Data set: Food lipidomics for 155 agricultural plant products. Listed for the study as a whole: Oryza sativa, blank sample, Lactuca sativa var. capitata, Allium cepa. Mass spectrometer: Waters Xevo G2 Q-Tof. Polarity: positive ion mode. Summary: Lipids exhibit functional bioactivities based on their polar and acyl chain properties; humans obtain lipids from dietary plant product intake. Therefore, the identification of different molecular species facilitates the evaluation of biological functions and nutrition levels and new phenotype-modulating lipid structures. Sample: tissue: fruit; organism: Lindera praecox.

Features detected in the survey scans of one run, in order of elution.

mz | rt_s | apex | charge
190.960 | 4 | 6.1e2 | -
155.975 | 5 | 7.9e2 | -
171.151 | 5 | 6.8e2 | -
190.954 | 6 | 4.1e2 | -
217.109 | 6 | 3.1e2 | -
128.109 | 6 | 3.1e2 | -
188.955 | 7 | 6.2e2 | -
144.982 | 7 | 5.6e2 | -
197.001 | 7 | 3.4e2 | -
171.147 | 8 | 7.5e2 | -
169.136 | 9 | 4.1e2 | -
146.984 | 9 | 2.9e2 | -
170.133 | 10 | 5.8e2 | -
144.982 | 10 | 5.4e2 | -
188.958 | 11 | 5.2e2 | -
170.128 | 12 | 4.6e2 | -
197.001 | 12 | 3.9e2 | -
147.927 | 12 | 3.6e2 | -
182.982 | 13 | 3.3e2 | -
129.105 | 13 | 3.3e2 | -
355.103 | 16 | 7.3e2 | -
178.086 | 16 | 4.5e2 | -
133.061 | 18 | 1.2e3 | -
165.056 | 18 | 1.1e3 | -
177.051 | 18 | 1.0e3 | -
436.226 | 18 | 8.9e2 | -
188.073 | 18 | 8.4e2 | -
271.193 | 18 | 3.6e2 | -
187.076 | 20 | 1.0e3 | -
153.128 | 20 | 9.9e2 | -
169.125 | 20 | 9.6e2 | -
167.071 | 20 | 5.5e2 | -
149.059 | 20 | 4.8e2 | -
175.075 | 23 | 1.2e3 | -
137.133 | 23 | 1.1e3 | -
356.148 | 23 | 1.0e3 | -
205.086 | 23 | 1.0e3 | -
217.165 | 23 | 4.6e2 | -
123.119 | 23 | 4.6e2 | -
207.164 | 23 | 3.7e2 | -
253.181 | 25 | 1.3e3 | -
286.182 | 25 | 8.0e2 | -
159.116 | 25 | 6.8e2 | -
415.175 | 25 | 6.7e2 | -
171.137 | 25 | 5.5e2 | -
447.218 | 25 | 4.4e2 | -
199.150 | 25 | 4.4e2 | -
323.127 | 27 | 8.0e2 | -
251.165 | 27 | 5.7e2 | -
135.116 | 31 | 1.1e3 | -
133.101 | 31 | 9.6e2 | -
175.149 | 31 | 9.0e2 | -
400.150 | 31 | 8.5e2 | -
402.282 | 31 | 4.7e2 | -
179.142 | 31 | 4.5e2 | -
147.118 | 33 | 1.5e3 | -
422.307 | 33 | 6.5e2 | -
105.069 | 33 | 3.9e2 | -
207.176 | 33 | 3.0e2 | -
435.207 | 35 | 6.4e2 | -
149.024 | 35 | 3.3e2 | -
385.127 | 36 | 1.5e3 | -
317.175 | 36 | 1.2e3 | -
176.080 | 36 | 7.8e2 | -
468.233 | 36 | 6.5e2 | -
188.953 | 36 | 4.7e2 | -
308.104 | 36 | 3.8e2 | -
186.063 | 37 | 1.3e3 | -
171.148 | 37 | 1.0e3 | -
632.302 | 37 | 9.0e2 | 1
187.074 | 37 | 8.8e2 | -
317.169 | 37 | 6.8e2 | -
190.961 | 37 | 6.2e2 | -
607.250 | 37 | 3.5e2 | -
177.092 | 39 | 5.4e2 | -
291.089 | 39 | 4.6e2 | -
217.123 | 39 | 3.2e2 | -
240.231 | 41 | 8.9e2 | -
355.192 | 41 | 7.6e2 | -
149.132 | 41 | 7.4e2 | -
289.090 | 41 | 4.3e2 | -
259.168 | 41 | 3.9e2 | -
238.191 | 41 | 3.2e2 | -
318.303 | 42 | 3.4e2 | -
272.256 | 44 | 5.3e2 | -
354.099 | 44 | 3.1e2 | -
223.196 | 44 | 1.4e3 | -
514.423 | 44 | 1.0e3 | -
221.152 | 44 | 4.8e2 | -
147.933 | 44 | 4.7e2 | -
280.223 | 44 | 4.2e2 | -
177.089 | 45 | 1.1e3 | -
176.084 | 45 | 8.7e2 | -
235.166 | 45 | 5.9e2 | -
280.231 | 45 | 5.9e2 | -
279.194 | 45 | 5.5e2 | -
142.048 | 45 | 3.6e2 | -
114.057 | 45 | 3.5e2 | -
155.975 | 46 | 3.5e2 | -
218.154 | 46 | 3.0e2 | -
435.219 | 47 | 7.9e2 | -
237.188 | 47 | 5.7e2 | -
369.140 | 47 | 3.6e2 | -
178.091 | 47 | 3.4e2 | -
343.300 | 47 | 2.9e2 | -
144.982 | 47 | 2.9e2 | -
734.355 | 48 | 9.6e2 | 1
288.279 | 48 | 6.5e2 | -
311.094 | 49 | 5.5e2 | -
353.101 | 50 | 8.2e2 | -
203.257 | 51 | 4.6e2 | -
149.937 | 51 | 3.9e2 | -
137.134 | 52 | 1.0e3 | -
178.167 | 52 | 6.8e2 | -
199.164 | 52 | 3.8e2 | -
111.081 | 52 | 3.7e2 | -
149.132 | 54 | 1.4e3 | -
364.212 | 54 | 9.5e2 | -
165.127 | 54 | 8.6e2 | -
261.181 | 56 | 1.2e3 | -
366.330 | 56 | 9.1e2 | -
151.113 | 56 | 4.8e2 | -
191.178 | 56 | 4.7e2 | -
521.363 | 57 | 1.1e3 | -
599.416 | 57 | 7.1e2 | -
288.172 | 57 | 5.3e2 | -
190.954 | 57 | 4.6e2 | -
153.130 | 59 | 7.0e2 | -
149.021 | 59 | 3.0e2 | -
188.958 | 60 | 5.5e2 | -
203.108 | 60 | 4.4e2 | -
176.082 | 60 | 3.8e2 | -
424.313 | 60 | 3.7e2 | -
318.180 | 61 | 9.4e2 | -
294.208 | 61 | 8.8e2 | -
600.419 | 61 | 5.6e2 | -
170.126 | 61 | 4.5e2 | -
197.004 | 61 | 3.6e2 | -
604.366 | 62 | 5.6e2 | -
144.981 | 62 | 3.1e2 | -
111.115 | 63 | 4.0e2 | -
348.214 | 63 | 3.4e2 | -
219.173 | 64 | 9.3e2 | -
221.109 | 64 | 7.7e2 | -
297.082 | 64 | 5.3e2 | -
422.231 | 64 | 4.2e2 | -
257.157 | 65 | 8.7e2 | -
114.055 | 65 | 4.3e2 | -
312.218 | 65 | 1.2e3 | 1
223.197 | 65 | 8.3e2 | -
193.195 | 65 | 7.1e2 | -
205.194 | 65 | 5.1e2 | -
237.189 | 65 | 3.7e2 | -
604.352 | 65 | 3.6e2 | -
270.240 | 65 | 3.1e2 | -
163.042 | 67 | 3.2e2 | -
223.097 | 69 | 4.4e2 | -
188.963 | 69 | 5.8e2 | -
287.161 | 70 | 9.2e2 | -
190.958 | 70 | 6.4e2 | -
599.406 | 70 | 5.6e2 | -
385.199 | 70 | 3.2e2 | -
177.057 | 70 | 3.0e2 | -
285.152 | 70 | 6.5e2 | -
147.933 | 70 | 6.0e2 | -
188.954 | 70 | 5.0e2 | -
604.365 | 70 | 3.2e2 | -
602.329 | 70 | 4.6e2 | -
199.170 | 70 | 3.2e2 | -
270.315 | 70 | 1.1e3 | -
219.176 | 71 | 4.0e2 | -
277.213 | 71 | 1.1e3 | -
288.168 | 71 | 3.4e2 | -
287.165 | 71 | 1.0e3 | -
602.309 | 71 | 8.1e2 | -
257.148 | 71 | 3.8e2 | -
196.999 | 71 | 3.2e2 | -
394.268 | 71 | 2.9e2 | -
209.079 | 71 | 5.5e2 | -
147.929 | 72 | 8.0e2 | -
249.114 | 72 | 5.2e2 | -
285.145 | 72 | 3.6e2 | -
301.214 | 72 | 3.0e2 | -
275.201 | 72 | 3.9e2 | -
188.959 | 72 | 7.8e2 | -
170.130 | 73 | 5.9e2 | -
502.313 | 73 | 4.6e2 | -
147.935 | 74 | 6.0e2 | -
200.197 | 74 | 3.5e2 | -
221.187 | 75 | 1.3e3 | -
147.115 | 75 | 5.8e2 | -
251.092 | 75 | 4.9e2 | -
199.170 | 75 | 3.7e2 | -
408.330 | 75 | 3.3e2 | -
406.254 | 75 | 5.7e2 | -
133.103 | 75 | 3.1e2 | -
219.063 | 76 | 5.9e2 | -
267.171 | 76 | 4.3e2 | -
268.264 | 76 | 3.6e2 | -
399.148 | 76 | 3.3e2 | -
